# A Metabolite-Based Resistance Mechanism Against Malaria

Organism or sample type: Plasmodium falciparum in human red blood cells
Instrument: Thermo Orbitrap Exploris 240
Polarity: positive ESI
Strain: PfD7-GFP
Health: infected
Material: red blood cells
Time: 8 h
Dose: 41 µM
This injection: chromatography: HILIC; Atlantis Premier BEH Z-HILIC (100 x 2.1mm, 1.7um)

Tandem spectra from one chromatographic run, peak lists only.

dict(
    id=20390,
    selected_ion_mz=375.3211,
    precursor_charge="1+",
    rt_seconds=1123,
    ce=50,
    mass=[359.6145, 329.5140, 282.0569, 194.2503, 246.8469, 65.8267],
    int=[100, 98, 96, 88, 86, 85]
)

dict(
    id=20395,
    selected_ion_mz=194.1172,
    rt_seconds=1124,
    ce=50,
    mass=[135.0445, 194.1180, 58.0651, 127.4746, 47.8585, 79.3649, 55.3862, 191.6005],
    int=[100, 88, 61, 54, 45, 43, 38, 36]
)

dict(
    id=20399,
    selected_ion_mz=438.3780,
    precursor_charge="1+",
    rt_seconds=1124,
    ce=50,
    mass=[205.6666, 312.1244, 58.9143, 89.0597, 69.2283, 82.4230, 52.5695, 164.6718],
    int=[100, 85, 79, 78, 75, 75, 74, 74]
)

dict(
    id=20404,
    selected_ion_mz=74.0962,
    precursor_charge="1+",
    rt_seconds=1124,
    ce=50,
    mass=[74.0964, 46.0650],
    int=[100, 11]
)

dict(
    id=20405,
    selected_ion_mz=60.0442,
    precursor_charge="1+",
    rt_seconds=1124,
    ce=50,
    mass=[60.0443, 43.0178],
    int=[100, 37]
)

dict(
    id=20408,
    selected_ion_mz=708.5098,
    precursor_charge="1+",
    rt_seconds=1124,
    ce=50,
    mass=[551.3282, 495.2636, 327.0772, 383.1402, 439.1994, 607.3905, 251.0474, 290.0703, 295.7682, 196.2313],
    int=[100, 96, 85, 62, 52, 43, 13, 12, 11, 10]
)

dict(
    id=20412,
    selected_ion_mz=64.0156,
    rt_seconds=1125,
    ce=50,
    mass=[46.1815, 55.3345, 47.7136],
    int=[100, 95, 90]
)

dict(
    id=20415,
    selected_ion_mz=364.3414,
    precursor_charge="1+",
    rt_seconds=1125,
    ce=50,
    mass=[68.4225, 61.7058, 50.1139, 151.5542, 235.2004, 61.1809, 130.7543, 149.6879, 144.2502],
    int=[100, 89, 87, 86, 85, 83, 80, 77, 76]
)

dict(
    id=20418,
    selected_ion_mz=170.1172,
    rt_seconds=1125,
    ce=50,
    mass=[149.4139],
    int=[100]
)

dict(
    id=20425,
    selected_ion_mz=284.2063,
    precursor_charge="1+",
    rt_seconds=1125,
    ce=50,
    mass=[58.5155, 100.0823, 61.9013, 62.4636, 110.1761, 52.6180, 113.8112],
    int=[100, 95, 88, 86, 83, 82, 79]
)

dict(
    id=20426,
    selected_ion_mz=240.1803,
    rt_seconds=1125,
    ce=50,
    mass=[150.5818, 100.7170, 85.3042, 83.2766, 56.1664],
    int=[100, 88, 78, 73, 71]
)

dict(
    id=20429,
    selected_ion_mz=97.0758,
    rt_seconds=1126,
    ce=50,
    mass=[97.0758, 95.5433],
    int=[100, 14]
)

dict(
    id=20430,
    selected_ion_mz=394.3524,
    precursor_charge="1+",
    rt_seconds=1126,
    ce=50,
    mass=[134.0957, 103.0744, 212.2248],
    int=[100, 87, 77]
)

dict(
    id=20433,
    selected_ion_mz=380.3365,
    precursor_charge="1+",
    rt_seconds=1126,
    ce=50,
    mass=[107.2516, 252.0970, 149.6125, 104.6039],
    int=[100, 95, 94, 89]
)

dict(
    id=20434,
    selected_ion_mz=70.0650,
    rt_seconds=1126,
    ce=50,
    mass=[70.0652, 63.8058],
    int=[100, 26]
)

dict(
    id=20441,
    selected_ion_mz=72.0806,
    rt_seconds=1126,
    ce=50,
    mass=[72.0807, 55.0541],
    int=[100, 33]
)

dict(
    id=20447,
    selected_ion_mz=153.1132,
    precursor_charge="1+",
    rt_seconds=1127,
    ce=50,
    mass=[95.2691, 74.3773, 151.0890, 46.2154],
    int=[100, 72, 70, 70]
)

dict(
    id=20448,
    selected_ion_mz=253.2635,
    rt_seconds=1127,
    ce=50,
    mass=[253.2633, 180.8051, 85.0755, 119.0404, 69.0276],
    int=[100, 25, 20, 17, 17]
)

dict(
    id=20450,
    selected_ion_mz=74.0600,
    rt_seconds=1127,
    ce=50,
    mass=[46.0651, 74.0600],
    int=[100, 6]
)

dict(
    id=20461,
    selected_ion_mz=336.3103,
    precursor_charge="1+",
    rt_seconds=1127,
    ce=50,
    mass=[106.5898, 59.0869],
    int=[100, 98]
)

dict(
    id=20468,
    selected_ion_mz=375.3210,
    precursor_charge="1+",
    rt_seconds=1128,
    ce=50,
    mass=[241.9319, 77.9091, 308.3823, 58.0383],
    int=[100, 95, 86, 84]
)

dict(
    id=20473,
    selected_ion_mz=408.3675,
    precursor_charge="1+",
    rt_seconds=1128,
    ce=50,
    mass=[254.6936, 202.5844, 87.6865, 229.1418, 258.9355],
    int=[100, 90, 88, 87, 85]
)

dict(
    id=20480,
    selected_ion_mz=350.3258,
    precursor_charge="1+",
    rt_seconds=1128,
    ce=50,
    mass=[98.0022, 94.7368, 70.9271, 59.8853, 82.7788],
    int=[100, 84, 81, 79, 76]
)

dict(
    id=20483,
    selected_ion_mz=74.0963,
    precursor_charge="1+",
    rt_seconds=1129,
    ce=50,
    mass=[74.0963, 46.0650],
    int=[100, 11]
)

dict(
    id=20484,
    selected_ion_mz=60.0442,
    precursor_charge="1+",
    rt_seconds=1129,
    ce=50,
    mass=[60.0443, 43.0178],
    int=[100, 38]
)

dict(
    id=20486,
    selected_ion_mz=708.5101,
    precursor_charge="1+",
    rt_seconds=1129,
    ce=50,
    mass=[495.2667, 327.0775, 551.3267, 439.2042, 383.1395, 607.3912, 251.0464, 156.8270, 109.9831],
    int=[100, 99, 90, 61, 52, 43, 15, 10, 10]
)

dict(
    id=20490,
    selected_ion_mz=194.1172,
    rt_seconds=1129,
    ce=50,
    mass=[135.0440, 58.0651, 194.1182, 51.9712],
    int=[100, 55, 55, 27]
)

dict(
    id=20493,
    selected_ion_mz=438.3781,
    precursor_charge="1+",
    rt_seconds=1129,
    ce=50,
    mass=[346.9146, 54.7319, 370.2033],
    int=[100, 90, 82]
)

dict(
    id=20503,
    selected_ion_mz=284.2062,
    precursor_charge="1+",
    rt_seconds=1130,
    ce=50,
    mass=[68.3957, 244.3924, 110.4025, 272.0755, 85.6113, 59.2741, 117.2022],
    int=[100, 100, 99, 99, 92, 84, 84]
)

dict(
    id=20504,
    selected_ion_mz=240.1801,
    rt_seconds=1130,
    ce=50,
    mass=[90.1777, 110.3069, 171.8803, 85.4384, 188.5742],
    int=[100, 97, 93, 87, 82]
)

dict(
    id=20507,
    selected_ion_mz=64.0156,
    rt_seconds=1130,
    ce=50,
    mass=[48.3213, 61.8176],
    int=[100, 95]
)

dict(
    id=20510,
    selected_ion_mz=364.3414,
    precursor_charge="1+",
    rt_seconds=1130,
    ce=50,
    mass=[100.8984, 174.5314, 255.2935, 266.9299, 54.1771],
    int=[100, 88, 87, 86, 85]
)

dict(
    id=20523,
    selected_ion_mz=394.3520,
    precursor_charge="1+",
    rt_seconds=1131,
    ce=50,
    mass=[315.7587, 239.1921, 58.9773],
    int=[100, 94, 86]
)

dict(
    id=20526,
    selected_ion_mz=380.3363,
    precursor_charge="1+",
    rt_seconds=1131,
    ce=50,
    mass=[298.8955, 363.7475, 225.7754, 285.1144],
    int=[100, 69, 67, 67]
)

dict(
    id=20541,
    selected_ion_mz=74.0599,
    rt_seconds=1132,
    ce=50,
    mass=[46.0650, 74.0600],
    int=[100, 7]
)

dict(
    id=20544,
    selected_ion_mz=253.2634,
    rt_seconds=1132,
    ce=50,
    mass=[253.2637, 94.9568, 89.1492, 125.3316, 210.9621, 166.2688, 95.5794],
    int=[100, 26, 24, 23, 22, 22, 22]
)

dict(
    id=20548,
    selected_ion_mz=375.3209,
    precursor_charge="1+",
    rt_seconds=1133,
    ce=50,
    mass=[169.2443, 80.7010, 345.0712, 137.6565, 98.3123, 91.4967],
    int=[100, 95, 92, 92, 89, 78]
)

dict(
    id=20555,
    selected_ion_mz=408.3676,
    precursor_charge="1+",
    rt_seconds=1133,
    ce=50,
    mass=[169.8491, 306.6956, 230.9273, 65.9948, 252.8123, 355.2488, 349.4011, 337.0948, 256.7325, 271.1833, 218.8360, 145.9428, 343.3610, 91.0399, 89.0599, 180.8697, 79.0373, 167.8080, 95.8728, 221.0910, 53.0713, 54.8973],
    int=[100, 94, 91, 89, 89, 88, 88, 88, 87, 87, 83, 83, 83, 83, 83, 83, 82, 81, 80, 80, 80, 79]
)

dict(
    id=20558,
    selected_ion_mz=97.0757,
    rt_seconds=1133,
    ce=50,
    mass=[97.0759, 47.9152],
    int=[100, 16]
)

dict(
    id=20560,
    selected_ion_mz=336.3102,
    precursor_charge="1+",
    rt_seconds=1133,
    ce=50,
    mass=[317.4232, 67.5850],
    int=[100, 95]
)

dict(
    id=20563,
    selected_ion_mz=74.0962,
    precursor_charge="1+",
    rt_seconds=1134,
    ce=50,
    mass=[74.0963, 46.0650],
    int=[100, 11]
)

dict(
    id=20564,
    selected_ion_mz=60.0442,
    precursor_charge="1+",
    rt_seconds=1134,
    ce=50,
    mass=[60.0443, 43.0178],
    int=[100, 37]
)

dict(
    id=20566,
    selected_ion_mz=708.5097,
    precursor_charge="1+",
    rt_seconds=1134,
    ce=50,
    mass=[495.2657, 551.3255, 327.0768, 383.1391, 439.2005, 607.3913, 251.0467, 279.7051, 496.5122, 216.7648],
    int=[100, 78, 76, 55, 48, 42, 15, 11, 10, 8]
)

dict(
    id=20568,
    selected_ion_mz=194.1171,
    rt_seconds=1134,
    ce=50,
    mass=[135.0435, 194.1179, 85.9380, 75.4912],
    int=[100, 41, 21, 21]
)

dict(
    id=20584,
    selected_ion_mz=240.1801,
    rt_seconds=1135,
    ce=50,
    mass=[81.4599, 98.5870, 79.0768, 235.9053, 207.9068],
    int=[100, 85, 83, 81, 75]
)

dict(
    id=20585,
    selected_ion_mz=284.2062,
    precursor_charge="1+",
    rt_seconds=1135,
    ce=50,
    mass=[94.1754, 53.2406, 140.4062, 85.5648],
    int=[100, 92, 87, 80]
)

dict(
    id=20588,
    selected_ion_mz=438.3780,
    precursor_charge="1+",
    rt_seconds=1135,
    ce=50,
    mass=[89.0597, 169.9393, 436.5002, 130.7832],
    int=[100, 89, 87, 69]
)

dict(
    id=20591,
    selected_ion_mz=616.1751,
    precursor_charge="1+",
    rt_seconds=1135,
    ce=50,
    mass=[616.1776, 557.1630, 498.1495, 497.1447],
    int=[100, 90, 60, 47]
)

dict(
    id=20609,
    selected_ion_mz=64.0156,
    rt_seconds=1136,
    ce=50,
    mass=[46.0360, 54.8004],
    int=[100, 94]
)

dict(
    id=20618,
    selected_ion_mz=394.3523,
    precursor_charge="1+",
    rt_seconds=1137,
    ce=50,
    mass=[264.6021, 51.9329, 78.2785, 126.3092],
    int=[100, 94, 91, 87]
)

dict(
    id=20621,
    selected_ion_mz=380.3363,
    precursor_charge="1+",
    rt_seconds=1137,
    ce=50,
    mass=[338.2926, 80.2857, 116.3333, 101.5715, 219.6400, 73.7779, 95.8176],
    int=[100, 90, 85, 85, 85, 83, 81]
)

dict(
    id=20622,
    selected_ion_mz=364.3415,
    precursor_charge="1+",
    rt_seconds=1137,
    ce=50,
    mass=[228.4334, 215.0165, 91.5249, 97.3788, 131.7357, 110.5323],
    int=[100, 93, 91, 88, 82, 81]
)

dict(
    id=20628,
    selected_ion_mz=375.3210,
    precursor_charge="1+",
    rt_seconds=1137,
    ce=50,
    mass=[191.4274, 142.6697, 228.3280, 295.4574, 291.6415, 198.6902],
    int=[100, 92, 84, 80, 78, 78]
)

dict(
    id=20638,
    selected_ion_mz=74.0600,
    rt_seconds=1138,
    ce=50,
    mass=[46.0651, 74.0600],
    int=[100, 7]
)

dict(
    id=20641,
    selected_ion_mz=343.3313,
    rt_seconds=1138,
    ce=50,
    mass=[65.4789, 285.7795, 160.3961],
    int=[100, 83, 74]
)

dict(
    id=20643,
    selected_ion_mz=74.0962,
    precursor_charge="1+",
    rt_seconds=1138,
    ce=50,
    mass=[74.0963, 46.0650],
    int=[100, 11]
)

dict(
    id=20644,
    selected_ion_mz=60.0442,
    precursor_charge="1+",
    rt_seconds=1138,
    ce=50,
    mass=[60.0443, 43.0178, 42.0337],
    int=[100, 34, 1]
)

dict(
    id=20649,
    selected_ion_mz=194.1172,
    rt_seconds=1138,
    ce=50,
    mass=[135.0442, 194.1163, 58.0652, 57.9086],
    int=[100, 59, 30, 27]
)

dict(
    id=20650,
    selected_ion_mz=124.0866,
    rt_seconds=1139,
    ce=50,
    mass=[124.0863, 117.9489],
    int=[100, 51]
)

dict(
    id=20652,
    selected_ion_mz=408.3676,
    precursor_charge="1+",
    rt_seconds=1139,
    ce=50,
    mass=[154.5092, 66.4497, 145.6511, 98.8035, 68.2699, 230.8085, 154.5878],
    int=[100, 89, 87, 84, 82, 81, 80]
)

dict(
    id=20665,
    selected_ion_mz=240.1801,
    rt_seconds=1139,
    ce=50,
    mass=[87.9456, 78.0782, 85.8473],
    int=[100, 95, 93]
)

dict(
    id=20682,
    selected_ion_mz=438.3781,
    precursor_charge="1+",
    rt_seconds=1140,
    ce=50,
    mass=[55.6689, 82.1923, 133.0881, 270.6522, 162.0843, 125.3013],
    int=[100, 97, 89, 85, 84, 81]
)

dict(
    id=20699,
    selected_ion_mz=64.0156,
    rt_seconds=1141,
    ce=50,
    mass=[51.9771, 53.0588],
    int=[100, 96]
)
